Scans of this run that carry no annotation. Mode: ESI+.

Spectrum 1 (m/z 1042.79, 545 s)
Ion m/z = 50.01 90.98 128.06 153.68 155.12 158.96 159.01 174.93 203.06 226.95 227.95 228.96 296.93 300.91 310.90 337.24 338.91 357.16 362.92 363.93 430.92 431.91 498.90 505.81 566.89 608.51 621.72 642.71 686.45 702.89 750.73 754.95 770.89 797.81 1015.60 1040.59
INTENSITY = 10 9 9 9 9 11 12 10 11 100 15 8 10 10 8 11 9 9 54 8 43 11 17 9 14 10 9 10 9 10 9 11 11 10 10 9

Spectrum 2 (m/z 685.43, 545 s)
Ion m/z = 57.03 140.96 158.97 207.07 210.98 221.13 226.94 230.49 239.10 240.92 264.64 285.16 330.26 332.95 343.12 351.18 390.26 420.87 422.87 460.21 481.35 505.45 517.49 524.85 543.47 612.41 616.49 625.58 635.85 642.56 654.17 683.55 683.64 685.43 685.57 685.67
INTENSITY = 19 20 20 18 18 18 21 18 19 20 22 21 18 22 16 18 17 20 18 16 19 22 17 18 19 17 19 22 17 20 21 16 31 100 20 30

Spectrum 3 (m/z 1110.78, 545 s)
Ion m/z = 58.08 64.62 89.82 146.29 158.96 160.51 164.02 215.07 224.95 226.95 226.99 227.96 270.97 288.95 294.94 347.95 362.93 411.46 430.91 431.94 437.21 465.20 474.92 498.91 499.90 558.49 566.89 670.79 702.89 719.61 822.28 826.94 828.81 838.80 845.70 990.68
INTENSITY = 16 15 15 14 43 15 20 14 15 100 21 16 15 16 24 14 43 17 38 15 13 13 17 25 22 18 22 15 14 13 19 14 18 14 16 14

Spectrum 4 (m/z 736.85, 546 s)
Ion m/z = 60.89 93.90 144.83 158.97 184.98 226.69 226.95 230.93 236.07 243.95 252.90 291.24 293.13 329.26 362.18 362.93 366.92 401.94 434.90 439.21 477.33 489.26 506.29 556.81 594.38 644.72 651.54 701.43 704.47 704.94 716.16 716.81 728.52 734.54 736.50 736.86
INTENSITY = 13 13 21 43 13 11 100 12 11 11 12 12 14 12 13 31 15 12 14 13 11 11 15 13 11 11 14 15 16 17 12 14 15 11 15 23

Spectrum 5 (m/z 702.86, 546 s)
Ion m/z = 53.63 73.36 79.30 80.06 90.98 113.39 113.52 127.07 147.65 149.77 158.97 159.96 160.96 162.94 176.98 182.13 226.95 227.95 362.92 614.70 699.45 700.54 700.98 702.60
INTENSITY = 4 5 5 5 5 4 4 4 4 5 55 5 5 4 4 5 100 4 15 4 4 4 6 4

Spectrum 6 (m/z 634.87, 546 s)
Ion m/z = 78.63 80.34 89.16 90.98 94.88 113.11 135.00 139.36 155.80 157.58 158.96 158.99 162.94 176.46 195.14 208.89 226.95 227.96 230.92 241.93 251.12 270.96 278.14 294.93 294.96 362.93 363.95 375.29 411.18 455.26 603.41 608.72 615.39 631.46 632.61 635.17
INTENSITY = 9 10 8 11 9 11 9 10 8 10 85 10 8 9 10 9 100 24 8 13 9 8 17 8 10 29 9 9 10 10 9 11 11 10 16 10

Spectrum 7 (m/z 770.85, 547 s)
Ion m/z = 137.06 158.96 162.94 163.07 176.97 216.91 222.23 226.95 227.95 294.94 294.99 362.93 364.94 430.91 435.88 438.93 592.84 768.49 768.72
INTENSITY = 5 24 5 4 5 4 4 100 4 6 4 19 6 5 4 5 6 4 7

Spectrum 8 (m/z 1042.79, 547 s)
Ion m/z = 55.29 70.67 100.29 119.19 154.35 158.96 177.02 186.30 226.95 227.95 294.94 298.91 301.19 319.23 362.93 364.94 377.26 393.23 430.87 430.92 431.92 431.97 493.15 498.90 507.13 547.30 561.74 566.89 585.52 614.15 634.87 653.57 669.18 733.60 880.71 958.67
INTENSITY = 6 6 8 6 8 26 6 7 100 9 8 9 7 11 41 12 8 7 7 35 9 7 6 22 8 7 7 11 7 8 10 7 6 7 6 7

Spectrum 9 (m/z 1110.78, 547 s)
Ion m/z = 55.70 114.14 135.00 158.96 159.97 191.02 214.09 226.95 228.95 240.13 241.11 294.94 362.92 362.97 379.74 426.86 430.91 447.45 498.90 558.87 566.79 566.89 568.82 568.96 598.78 685.46 701.37 702.88 737.51 765.72 770.82 834.69 932.74 971.75 974.79 976.72
INTENSITY = 11 12 12 11 10 11 12 100 13 13 11 33 76 11 12 10 49 11 39 12 12 28 10 13 10 12 12 13 11 13 12 14 13 11 10 10

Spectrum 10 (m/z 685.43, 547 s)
Ion m/z = 135.83 152.12 158.96 159.97 193.07 199.79 208.95 226.95 247.92 265.12 283.28 284.85 329.24 336.17 336.91 361.15 370.87 381.27 388.85 393.06 399.07 411.13 462.85 465.22 532.32 571.77 615.52 643.09 668.59 682.45 682.61 683.51 683.60 685.35 685.44 685.66
INTENSITY = 18 19 39 16 20 17 16 54 16 18 23 18 19 19 21 16 16 25 16 16 16 16 23 16 18 20 17 18 23 23 18 23 23 17 100 17

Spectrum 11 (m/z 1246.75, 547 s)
Ion m/z = 158.96 225.11 226.95 227.00 228.96 242.91 249.87 270.97 294.03 294.95 362.93 363.95 372.98 430.91 431.91 434.91 469.40 498.83 498.90 566.89 567.92 590.11 634.87 635.86 644.08 672.39 673.04 686.45 702.86 754.50 774.26 883.54 921.57 1110.06 1150.74 1164.14
INTENSITY = 28 18 100 14 13 11 11 19 10 14 24 10 11 47 12 10 11 15 25 11 13 13 17 11 11 10 11 12 11 12 10 13 10 13 14 11

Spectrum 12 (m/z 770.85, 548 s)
Ion m/z = 47.51 109.75 158.97 195.14 203.86 217.01 220.06 226.83 226.95 227.95 243.93 294.95 295.10 298.92 315.19 329.24 330.24 359.28 362.93 363.94 374.30 430.92 461.31 461.36 495.40 498.90 528.85 528.95 555.19 638.57 669.59 683.49 734.36 746.45 757.52 767.71
INTENSITY = 5 6 33 6 5 5 5 5 100 10 5 6 6 8 5 6 5 5 16 9 5 12 5 5 5 7 6 6 5 5 5 5 5 8 5 6

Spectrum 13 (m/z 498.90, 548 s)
Ion m/z = 54.32 73.12 90.98 92.50 101.25 101.73 139.51 157.09 158.96 158.99 159.22 160.97 162.94 164.94 184.89 226.95 226.98 227.11 230.93 248.94 270.93 298.92 298.94 349.15 363.24 365.09 366.91 383.27 406.90 413.13 414.85 443.35 483.31 497.25 497.31 498.55
INTENSITY = 7 6 24 6 5 6 8 6 100 10 5 9 21 6 6 37 5 5 23 7 9 6 10 6 10 7 8 5 5 4 11 5 10 7 10 9

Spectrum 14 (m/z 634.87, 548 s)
Ion m/z = 52.30 52.48 63.95 66.39 68.77 90.97 106.43 109.96 112.74 132.79 158.02 158.96 160.97 184.77 190.76 207.09 220.46 226.95 227.97 242.94 268.87 281.15 283.27 362.93 362.97 371.18 377.15 397.22 434.91 503.42 544.79 564.32 597.38 599.86 609.74 634.55
INTENSITY = 9 6 8 6 8 7 6 6 7 6 6 64 6 6 7 6 7 100 7 6 6 9 7 8 6 6 7 8 6 7 6 8 9 6 7 6

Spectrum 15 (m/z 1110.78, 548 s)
Ion m/z = 65.03 85.99 111.68 123.04 158.97 172.32 181.74 191.61 226.95 227.96 242.92 289.76 294.93 355.08 362.92 363.97 383.88 397.25 407.20 420.88 430.91 430.99 434.94 498.49 498.90 566.89 570.88 601.16 635.00 636.89 660.65 667.14 739.24 747.23 784.87 1106.73
INTENSITY = 12 16 13 12 31 14 13 12 100 13 12 11 18 10 39 10 10 11 14 14 57 11 12 14 25 44 14 11 13 10 11 11 12 10 11 11

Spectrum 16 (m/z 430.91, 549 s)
Ion m/z = 77.37 90.98 125.05 131.03 137.10 144.92 150.56 158.96 159.97 161.46 182.90 184.89 189.02 226.68 226.95 229.47 258.23 320.99 429.31 431.25
INTENSITY = 30 30 21 19 17 23 20 60 16 10 21 19 31 34 100 14 14 17 22 24

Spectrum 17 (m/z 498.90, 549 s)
Ion m/z = 45.61 73.95 97.11 142.89 143.99 144.94 158.02 158.88 158.96 159.03 159.16 159.97 162.94 163.93 176.98 184.89 222.72 226.35 226.95 227.95 230.93 231.93 294.37 298.91 363.28 425.32 427.26 496.32 498.90 499.24
INTENSITY = 15 10 15 20 15 20 22 17 100 7 12 5 13 19 17 15 11 19 73 12 45 16 4 15 22 16 15 17 21 18

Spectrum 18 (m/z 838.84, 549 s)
Ion m/z = 68.67 75.51 101.86 124.44 132.99 145.69 158.96 160.97 173.08 195.41 213.80 226.95 227.95 242.93 244.36 294.94 298.91 301.22 329.25 362.93 397.22 430.92 498.90 680.77 700.76 774.72 837.22 838.56
INTENSITY = 5 6 5 6 5 5 41 5 5 5 6 100 6 4 4 9 5 5 7 27 4 12 8 4 4 4 5 4

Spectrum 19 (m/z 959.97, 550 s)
Ion m/z = 123.08 154.51 156.94 158.96 174.94 175.09 176.18 199.42 216.92 218.77 226.95 226.98 227.96 228.96 329.24 336.93 345.13 353.32 357.15 362.91 397.23 402.82 430.91 483.38 484.87 498.91 570.93 592.85 601.19 646.82 712.58 768.65 805.15 956.60 956.68 957.54
INTENSITY = 20 16 21 32 15 20 18 21 30 20 100 21 17 19 30 22 16 22 17 16 16 17 16 20 16 18 18 17 27 20 19 18 21 17 17 18

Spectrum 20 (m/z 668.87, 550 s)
Ion m/z = 50.72 56.50 64.03 104.41 135.00 149.78 158.96 159.97 163.90 193.33 201.90 221.13 226.95 227.95 230.94 242.93 261.01 267.27 283.27 311.30 329.24 363.20 366.17 371.27 427.25 430.91 455.38 468.19 531.39 535.18 564.37 590.41 622.06 643.72 654.51 665.46
INTENSITY = 24 28 23 24 26 24 75 53 26 23 33 24 100 24 53 26 22 32 22 28 62 25 25 23 25 27 25 23 28 27 23 23 24 24 24 30

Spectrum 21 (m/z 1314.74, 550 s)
Ion m/z = 113.20 158.96 225.60 226.95 242.93 320.47 329.23 329.26 362.92 372.50 397.25 411.24 430.92 435.60 459.42 465.21 465.70 498.91 566.89 601.19 634.88 653.82 663.37 704.53 708.90 770.84 771.85 783.80 845.26 941.10 946.19 974.77 1014.57 1065.52 1118.81 1254.55
INTENSITY = 20 23 20 100 19 22 18 18 27 22 38 21 47 26 19 45 19 34 18 27 29 30 18 20 20 39 22 19 19 21 34 19 18 19 18 18

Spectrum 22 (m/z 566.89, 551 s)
Ion m/z = 52.36 56.18 60.80 66.27 77.06 84.04 90.98 99.42 118.45 127.12 146.79 150.44 158.96 162.95 194.08 216.93 226.95 226.99 227.95 242.93 249.18 251.11 254.88 259.07 298.91 329.25 330.24 351.10 357.16 365.28 393.09 439.19 501.46 564.39 565.12 566.56
INTENSITY = 8 10 9 5 6 8 8 7 6 9 8 7 85 12 8 6 100 10 10 10 7 6 9 6 6 9 7 7 6 6 11 9 6 7 7 8

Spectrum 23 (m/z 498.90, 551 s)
Ion m/z = 53.65 59.27 90.98 91.98 96.00 96.62 113.12 140.96 141.23 144.93 158.79 158.96 159.96 162.95 176.98 184.89 184.92 202.89 226.95 230.63 230.94 249.18 252.90 295.94 301.26 329.24 362.93 366.89 371.18 428.14 467.32 485.39 496.80 497.23 497.31 499.24
INTENSITY = 19 29 20 30 14 16 17 23 16 18 19 100 41 26 21 24 23 20 40 20 16 20 19 19 34 17 15 19 23 16 21 14 20 28 18 15

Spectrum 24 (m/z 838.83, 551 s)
Ion m/z = 70.48 74.84 116.47 124.15 143.34 157.04 158.10 158.96 161.71 169.71 210.41 226.95 227.95 228.95 267.12 270.93 294.94 298.91 298.94 329.24 329.64 362.93 363.92 364.92 366.91 401.47 430.92 449.25 465.20 468.84 565.17 597.51 737.67 767.75 775.96 836.56
INTENSITY = 7 5 6 6 5 5 5 37 6 5 5 100 10 5 5 5 9 8 5 6 5 25 6 5 5 5 16 5 6 5 5 5 5 5 6 5

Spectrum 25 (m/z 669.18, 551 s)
Ion m/z = 57.82 63.79 90.98 109.99 130.95 158.97 164.09 176.28 226.95 235.71 265.20 275.53 283.26 291.23 301.22 311.32 329.24 330.24 340.35 362.93 397.23 399.24 439.89 463.88 465.21 465.27 550.80 565.42 581.48 636.90 644.10 648.77 649.79 659.02 667.44 667.55
INTENSITY = 16 15 15 15 18 100 19 18 83 13 18 16 17 13 17 19 59 27 17 22 22 19 14 18 14 14 14 18 17 13 15 22 14 18 19 14

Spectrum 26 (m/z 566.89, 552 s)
Ion m/z = 64.19 72.40 75.00 90.98 106.95 131.38 136.41 144.85 158.97 159.97 162.94 200.94 205.06 214.92 225.10 226.95 227.96 228.95 230.92 242.92 248.04 262.86 263.15 281.18 298.90 303.11 354.88 359.03 378.38 429.71 471.22 471.25 532.35 563.38 564.38 566.73
INTENSITY = 8 9 8 13 7 9 10 11 100 14 16 7 10 8 8 61 7 7 8 8 8 8 10 10 7 8 9 8 8 12 7 7 9 15 7 9

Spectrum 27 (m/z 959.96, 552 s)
Ion m/z = 123.66 158.97 197.33 216.94 216.98 226.95 252.89 272.46 282.89 288.14 290.15 299.13 314.21 329.23 330.25 336.23 341.14 362.92 406.90 438.19 470.88 505.89 545.45 553.47 602.18 684.83 687.44 702.89 707.50 711.02 727.28 796.80 825.64 828.78 898.59 957.75
INTENSITY = 28 26 29 22 31 100 24 23 27 25 36 26 22 25 28 41 26 45 24 22 22 22 22 24 24 30 23 25 24 27 22 28 23 27 22 27

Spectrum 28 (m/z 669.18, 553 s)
Ion m/z = 69.25 98.86 158.97 160.96 194.09 226.95 249.10 298.91 310.10 311.29 329.24 330.26 361.28 362.92 365.19 370.93 372.16 397.23 397.24 429.26 430.87 430.93 434.91 443.35 459.22 497.26 503.91 570.43 573.44 581.40 601.40 623.59 630.75 638.65 644.88 669.45
INTENSITY = 15 17 50 19 19 49 23 21 16 21 100 34 20 15 21 16 20 17 21 16 15 16 15 23 21 16 21 21 16 16 17 19 21 20 25 22

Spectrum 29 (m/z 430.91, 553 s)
Ion m/z = 90.98 91.00 141.95 156.22 156.26 158.96 164.92 169.63 184.07 184.89 186.13 197.10 215.07 226.95 236.89 278.92 289.30 365.27 371.16 429.34 430.79 431.20 431.27
INTENSITY = 31 29 18 34 16 100 17 28 13 17 12 7 23 34 22 16 24 19 16 22 21 20 25

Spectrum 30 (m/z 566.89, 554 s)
Ion m/z = 70.05 76.60 78.69 95.52 111.11 139.00 147.66 155.81 158.97 159.02 162.94 162.96 178.99 190.80 204.07 208.94 226.95 227.96 228.48 228.96 239.09 244.89 248.93 271.16 319.19 319.26 387.31 404.90 436.25 458.94 520.83 534.30 564.17 565.32 566.84 567.05
INTENSITY = 9 7 6 9 10 9 9 7 32 9 7 10 7 6 9 6 100 7 7 18 8 7 7 8 6 11 7 9 8 7 6 9 6 6 8 11

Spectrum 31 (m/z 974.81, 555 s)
Ion m/z = 158.96 181.08 210.09 213.86 226.95 227.96 228.96 242.91 288.93 294.93 298.92 306.89 320.03 322.87 329.25 349.18 362.93 363.92 396.82 406.19 430.91 434.92 466.35 468.85 498.94 527.42 543.33 586.82 600.68 611.54 649.37 824.08 849.23 915.72 971.70 974.42
INTENSITY = 27 17 31 30 67 20 30 25 21 27 17 24 16 23 21 30 100 34 18 18 64 18 18 18 28 25 24 18 18 16 19 17 17 16 18 18

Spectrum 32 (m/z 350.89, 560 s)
Ion m/z = 64.31 112.92 123.09 143.01 158.92 161.89 165.02 182.09 185.91 186.94 214.91 216.91 217.02 220.94 232.91 235.46 243.22 244.71 254.91 270.90 288.90 291.18 291.60 298.93 302.81 306.89 306.92 312.88 331.84
INTENSITY = 50 31 34 53 46 43 34 20 48 52 100 41 48 44 43 30 43 14 65 48 41 39 41 48 38 43 8 61 43

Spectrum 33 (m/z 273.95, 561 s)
Ion m/z = 48.51 87.63 88.61 92.11 96.93 112.92 124.79 127.89 128.23 138.50 139.88 140.92 156.89 158.93 161.92 166.88 170.93 175.01 176.93 176.93 182.26 186.92 193.87 194.94 198.95 208.96 210.96 216.96 222.95 226.90 232.93 234.98 235.95 250.93 252.42 268.87
INTENSITY = 36 32 50 20 33 48 43 39 19 41 41 42 35 100 41 66 26 33 36 31 31 59 44 45 48 29 40 40 50 67 44 31 47 29 39 45

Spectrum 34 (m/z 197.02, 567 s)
Ion m/z = 67.21 72.67 89.67 106.49 116.94 120.95 122.95 134.94 135.33 138.96 138.99 144.45 152.94 153.46 156.96 158.97 167.91 169.91 174.97 176.99 182.91 194.91
INTENSITY = 41 30 44 34 25 28 38 29 18 40 5 13 25 40 100 39 45 13 53 21 31 22

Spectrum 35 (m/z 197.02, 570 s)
Ion m/z = 69.82 69.84 83.10 87.70 88.58 99.95 116.94 116.98 120.95 130.93 138.45 138.47 138.96 139.95 140.96 150.92 156.88 156.98 157.00 157.12 157.97 158.97 160.90 162.94 168.94 168.96 174.47 174.97 176.99 180.93 197.09
INTENSITY = 25 25 34 35 31 34 24 34 42 27 18 12 27 34 21 27 28 44 10 6 40 29 34 30 26 38 10 100 38 31 21

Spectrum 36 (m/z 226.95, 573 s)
Ion m/z = 49.43 96.73 96.94 98.95 101.95 104.97 116.97 120.96 122.97 134.95 135.95 136.95 138.96 140.96 144.58 145.95 150.01 151.93 154.96 156.97 158.97 160.17 160.93 165.93 166.96 167.91 168.93 169.44 174.99 178.93 179.03 179.09 184.97 187.92 198.94 200.95
INTENSITY = 33 26 29 23 24 34 29 40 34 28 22 26 50 24 23 22 22 34 28 40 27 33 21 33 22 28 21 27 23 24 35 27 100 24 26 25

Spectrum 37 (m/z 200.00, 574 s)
Ion m/z = 65.06 84.45 89.94 91.43 102.33 107.00 116.98 117.93 120.95 121.32 121.45 122.95 128.95 132.90 133.91 134.94 136.98 138.96 139.96 140.95 140.97 145.95 150.96 153.90 154.96 156.96 158.97 158.99 162.94 167.93 173.92 174.98 175.97 176.98 178.92 186.95
INTENSITY = 27 24 21 23 22 25 30 21 30 20 32 49 24 22 26 25 24 26 33 62 25 20 20 28 24 44 22 24 24 24 25 28 20 100 25 24

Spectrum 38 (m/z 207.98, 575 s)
Ion m/z = 53.46 84.96 97.96 105.00 105.42 108.06 116.98 120.96 122.95 132.91 138.96 138.98 146.95 147.42 150.92 151.43 156.99 167.04 168.92 169.44 171.31 174.94 174.99 176.90 178.45 178.92 179.34 184.91 184.97 185.92 186.96 194.92 203.94
INTENSITY = 45 34 38 18 7 32 33 25 32 50 100 45 44 46 39 57 46 35 73 46 28 45 52 26 57 24 5 36 38 41 32 50 41

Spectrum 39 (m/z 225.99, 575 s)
Ion m/z = 46.53 89.02 90.13 92.09 97.98 98.94 100.94 104.96 119.51 128.07 133.92 134.94 138.97 142.43 142.92 148.96 150.92 152.95 153.05 154.94 156.42 156.97 160.43 160.91 161.08 167.92 168.92 169.94 174.98 175.98 178.95 179.42 184.97 202.96 203.94 223.89
INTENSITY = 29 27 26 35 37 33 24 34 28 31 33 35 39 27 25 27 28 30 26 33 34 52 40 28 28 33 55 49 56 28 40 29 100 34 40 25

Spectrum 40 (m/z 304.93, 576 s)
Ion m/z = 47.97 77.05 81.26 86.11 89.08 108.01 141.12 157.53 167.91 171.87 196.86 198.92 209.87 213.89 222.86 223.89 227.88 227.92 228.99 234.39 236.41 236.90 245.89 245.91 246.90 247.89 248.38 248.89 261.91 263.83 263.91 265.91 275.93 277.89 281.88 281.93
INTENSITY = 21 23 26 29 18 23 20 30 21 33 22 28 23 23 22 23 25 26 21 30 36 26 68 27 36 30 24 37 21 20 100 39 31 39 30 26

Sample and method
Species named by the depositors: Actinomyces
Mass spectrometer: maXis
Project: ICBG Stuffs Upload
Tags: proteomics
